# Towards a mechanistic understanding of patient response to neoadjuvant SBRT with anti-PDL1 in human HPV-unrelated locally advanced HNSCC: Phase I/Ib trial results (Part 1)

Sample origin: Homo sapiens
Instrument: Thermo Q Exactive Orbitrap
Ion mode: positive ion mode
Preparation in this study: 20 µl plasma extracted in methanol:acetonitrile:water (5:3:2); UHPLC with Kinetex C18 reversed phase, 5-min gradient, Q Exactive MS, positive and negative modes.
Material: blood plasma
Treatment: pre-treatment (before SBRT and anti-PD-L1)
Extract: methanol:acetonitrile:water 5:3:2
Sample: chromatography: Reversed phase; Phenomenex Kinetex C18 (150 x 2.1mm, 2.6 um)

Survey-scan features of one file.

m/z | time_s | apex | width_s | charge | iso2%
297.019 | 92 | 4.9e4 | 12 | - | -
97.065 | 92 | 2.7e4 | 8 | - | -
544.070 | 93 | 3.2e4 | 10 | - | -
482.153 | 93 | 2.8e4 | 2 | - | -
207.033 | 93 | 2.4e4 | 8 | - | -
221.051 | 93 | 1.0e5 | 13 | - | -
332.119 | 93 | 4.0e4 | 45 | - | -
213.148 | 93 | 2.9e4 | 7 | - | -
159.065 | 93 | 2.6e4 | 5 | - | -
148.097 | 93 | 2.5e4 | 4 | - | -
172.169 | 93 | 2.2e4 | 3 | - | -
257.074 | 94 | 2.5e5 | 8 | - | -
323.980 | 94 | 9.0e4 | 14 | - | -
216.048 | 94 | 3.1e4 | 9 | - | -
209.153 | 94 | 2.9e4 | 26 | - | -
165.091 | 94 | 2.2e4 | 5 | - | -
95.061 | 94 | 2.0e4 | 6 | - | -
244.014 | 94 | 1.2e5 | 15 | - | -
220.118 | 94 | 5.2e4 | 17 | - | -
73.066 | 94 | 3.3e4 | 56 | - | -
325.977 | 94 | 3.3e4 | 11 | - | -
286.008 | 94 | 3.2e4 | 13 | - | -
187.000 | 94 | 3.0e4 | 8 | - | -
520.138 | 94 | 2.9e4 | 9 | - | -
269.247 | 94 | 2.3e4 | 14 | - | -
149.045 | 95 | 9.8e4 | 63 | - | -
70.013 | 95 | 9.6e4 | 55 | - | -
227.063 | 95 | 5.3e4 | 15 | - | -
306.014 | 95 | 5.0e4 | 13 | - | -
261.039 | 95 | 4.3e4 | 13 | - | -
217.105 | 95 | 3.8e4 | 29 | - | -
172.206 | 95 | 3.1e4 | 7 | - | -
69.034 | 95 | 3.1e4 | 32 | - | -
209.053 | 95 | 2.9e4 | 5 | - | -
121.101 | 95 | 2.9e4 | 28 | - | -
101.035 | 95 | 2.6e4 | 5 | - | -
684.202 | 95 | 2.4e4 | 8 | - | -
129.102 | 95 | 2.4e4 | 6 | - | -
109.522 | 95 | 4.3e4 | 26 | - | -
374.097 | 95 | 2.7e4 | 16 | - | -
211.169 | 95 | 2.4e4 | 7 | - | -
200.201 | 95 | 2.8e4 | 10 | - | -
130.159 | 96 | 2.6e4 | 14 | - | -
179.106 | 96 | 2.4e4 | 4 | - | -
106.050 | 96 | 2.7e4 | 8 | - | -
164.070 | 96 | 2.6e4 | 5 | - | -
75.045 | 96 | 2.6e4 | 8 | - | -
169.122 | 96 | 6.0e4 | 65 | - | -
175.774 | 96 | 3.7e4 | 1 | - | -
137.071 | 96 | 3.6e4 | 5 | - | -
199.133 | 96 | 2.7e4 | 5 | - | -
128.082 | 96 | 2.4e4 | 2 | - | -
129.091 | 96 | 2.4e4 | 2 | - | -
188.128 | 96 | 2.3e4 | 5 | - | -
207.032 | 97 | 3.0e4 | 4 | - | -
197.117 | 97 | 2.8e4 | 4 | - | -
88.113 | 97 | 2.7e4 | 4 | - | -
107.086 | 97 | 2.6e4 | 3 | - | -
89.072 | 97 | 2.4e4 | 5 | - | -
138.066 | 97 | 2.3e4 | 5 | - | -
263.149 | 98 | 2.6e4 | 3 | - | -
309.985 | 98 | 4.3e4 | 14 | - | -
201.148 | 99 | 3.1e4 | 2 | - | -
187.133 | 99 | 3.0e4 | 3 | - | -
332.056 | 99 | 2.9e4 | 3 | - | -
168.055 | 99 | 2.4e4 | 4 | - | -
227.200 | 99 | 5.8e4 | 10 | - | -
295.929 | 99 | 3.2e4 | 2 | - | -
200.201 | 99 | 2.3e4 | 3 | - | -
121.040 | 100 | 5.9e4 | 7 | - | -
129.018 | 100 | 3.1e4 | 6 | - | -
126.066 | 100 | 3.0e4 | 3 | - | -
217.105 | 100 | 2.9e4 | 2 | - | -
135.117 | 100 | 2.6e4 | 2 | - | -
595.135 | 100 | 2.6e4 | 2 | - | -
196.097 | 100 | 2.6e4 | 3 | - | -
194.117 | 100 | 2.3e5 | 3 | - | -
464.083 | 101 | 8.8e4 | 15 | - | -
210.112 | 101 | 4.4e4 | 6 | - | -
388.046 | 101 | 4.2e4 | 7 | - | -
253.216 | 101 | 3.5e4 | 11 | - | -
98.014 | 101 | 2.5e4 | 3 | - | -
100.040 | 101 | 7.3e4 | 67 | - | -
280.162 | 101 | 5.8e4 | 65 | - | -
170.045 | 101 | 3.1e4 | 9 | - | -
131.070 | 101 | 2.9e4 | 32 | - | -
594.157 | 101 | 2.8e4 | 5 | - | -
297.242 | 101 | 2.7e4 | 16 | - | -
175.031 | 101 | 1.4e5 | 9 | - | -
157.086 | 101 | 4.5e4 | 6 | - | -
204.123 | 101 | 2.8e4 | 5 | - | -
182.081 | 102 | 1.3e5 | 5 | - | -
196.154 | 102 | 7.0e4 | 5 | - | -
122.097 | 102 | 6.0e4 | 5 | - | -
208.133 | 102 | 5.5e4 | 1 | - | -
411.172 | 102 | 3.4e4 | 1 | - | -
269.247 | 102 | 2.6e4 | 4 | - | -
232.154 | 102 | 2.8e5 | 2 | - | -
381.985 | 102 | 2.2e5 | 17 | - | -
367.991 | 102 | 2.2e5 | 15 | - | -
369.024 | 102 | 1.2e5 | 7 | - | -
434.169 | 102 | 1.2e5 | 10 | - | -
103.051 | 102 | 8.8e4 | 67 | - | -
363.035 | 102 | 8.1e4 | 15 | - | -
299.079 | 102 | 4.7e4 | 17 | - | -
150.027 | 102 | 3.5e4 | 27 | - | -
344.013 | 102 | 2.9e5 | 10 | - | -
522.088 | 102 | 2.6e5 | 13 | 1 | -
331.044 | 102 | 2.3e5 | 6 | - | -
582.206 | 102 | 2.1e5 | 7 | 1 | -
302.019 | 102 | 2.0e5 | 10 | 1 | -
508.188 | 102 | 1.7e5 | 6 | - | -
263.087 | 102 | 1.7e5 | 9 | - | -
191.102 | 102 | 1.6e5 | 9 | - | -
233.077 | 102 | 1.6e5 | 7 | - | -
342.014 | 102 | 1.5e5 | 10 | - | -
580.093 | 102 | 1.4e5 | 8 | 1 | -
354.040 | 102 | 1.4e5 | 8 | - | -
166.026 | 102 | 1.3e5 | 6 | - | -
630.192 | 102 | 1.2e5 | 19 | 1 | -
355.025 | 102 | 1.1e5 | 9 | - | -
283.263 | 102 | 1.1e5 | 67 | - | -
290.308 | 102 | 9.5e4 | 6 | - | -
324.216 | 102 | 8.9e4 | 55 | - | -
383.982 | 102 | 7.7e4 | 16 | - | -
657.226 | 102 | 7.3e4 | 6 | - | -
585.186 | 102 | 7.3e4 | 5 | - | -
298.081 | 102 | 7.1e4 | 16 | - | -
393.001 | 102 | 7.0e4 | 5 | - | -
354.012 | 102 | 6.5e4 | 9 | - | -
141.066 | 102 | 5.9e4 | 7 | - | -
178.991 | 102 | 5.5e4 | 3 | - | -
814.178 | 102 | 5.3e4 | 7 | - | -
658.223 | 102 | 5.3e4 | 5 | - | -
335.019 | 102 | 4.8e4 | 4 | - | -
391.284 | 102 | 4.5e4 | 63 | - | -
133.069 | 102 | 4.3e4 | 7 | - | -
510.186 | 102 | 4.2e4 | 7 | - | -
318.059 | 102 | 3.7e4 | 3 | - | -
120.066 | 102 | 3.6e4 | 32 | - | -
209.153 | 102 | 3.6e4 | 3 | - | -
156.077 | 102 | 3.6e4 | 4 | - | -
329.030 | 103 | 3.0e5 | 7 | 1 | -
176.055 | 103 | 3.0e5 | 13 | - | -
151.096 | 103 | 2.7e5 | 58 | - | -
279.159 | 103 | 2.7e5 | 67 | - | -
166.086 | 103 | 2.6e5 | 2 | - | -
147.076 | 103 | 2.4e5 | 18 | - | -
268.104 | 103 | 2.0e5 | 41 | - | -
240.180 | 103 | 1.9e5 | 2 | - | -
304.175 | 103 | 1.8e5 | 7 | - | -
203.066 | 103 | 1.6e5 | 8 | - | -
469.177 | 103 | 1.5e5 | 9 | - | -
296.105 | 103 | 1.4e5 | 7 | - | -
120.081 | 103 | 1.3e5 | 2 | - | -
124.087 | 103 | 1.3e5 | 9 | - | -
158.037 | 103 | 1.2e5 | 6 | - | -
337.061 | 103 | 1.2e5 | 7 | - | -
480.157 | 103 | 1.1e5 | 52 | 1 | -
264.180 | 103 | 1.0e5 | 6 | - | -
370.023 | 103 | 9.8e4 | 8 | - | -
192.138 | 103 | 9.4e4 | 2 | - | -
217.104 | 103 | 8.7e4 | 2 | - | -
631.802 | 103 | 7.6e4 | 1 | - | -
513.094 | 103 | 7.2e4 | 5 | - | -
233.138 | 103 | 7.1e4 | 16 | - | -
247.129 | 103 | 6.9e4 | 1 | - | -
169.086 | 103 | 6.4e4 | 66 | - | -
133.086 | 103 | 6.1e4 | 3 | - | -
285.040 | 103 | 6.1e4 | 8 | - | -
117.066 | 103 | 5.0e4 | 64 | - | -
224.128 | 103 | 4.7e4 | 6 | - | -
174.012 | 103 | 4.7e4 | 6 | - | -
171.101 | 103 | 4.6e4 | 64 | - | -
122.071 | 103 | 4.5e4 | 63 | - | -
930.188 | 103 | 4.1e4 | 5 | - | -
241.104 | 103 | 4.0e4 | 5 | - | -
527.182 | 103 | 4.0e4 | 7 | - | -
391.108 | 103 | 3.6e4 | 17 | - | -
126.091 | 103 | 1.8e5 | 2 | - | -
175.071 | 103 | 9.4e4 | 7 | - | -
125.107 | 103 | 6.2e4 | 2 | - | -
95.061 | 103 | 5.9e4 | 6 | - | -
140.034 | 103 | 4.1e4 | 38 | - | -
204.086 | 103 | 3.7e4 | 33 | - | -
463.130 | 103 | 2.8e5 | 66 | - | -
227.079 | 103 | 2.3e5 | 2 | - | -
276.180 | 103 | 2.3e5 | 2 | - | -
170.117 | 103 | 2.3e5 | 2 | - | -
102.536 | 103 | 1.8e5 | 7 | - | -
255.231 | 103 | 1.0e5 | 68 | - | -
104.031 | 103 | 5.6e4 | 6 | - | -
133.097 | 103 | 5.5e4 | 15 | - | -
287.149 | 103 | 5.4e4 | 11 | - | -
125.060 | 103 | 5.0e4 | 6 | - | -
213.185 | 103 | 4.6e4 | 64 | - | -
88.113 | 103 | 4.2e4 | 5 | - | -
190.107 | 103 | 4.0e4 | 5 | - | -
155.106 | 104 | 2.8e5 | 2 | - | -
206.094 | 104 | 2.5e5 | 2 | - | -
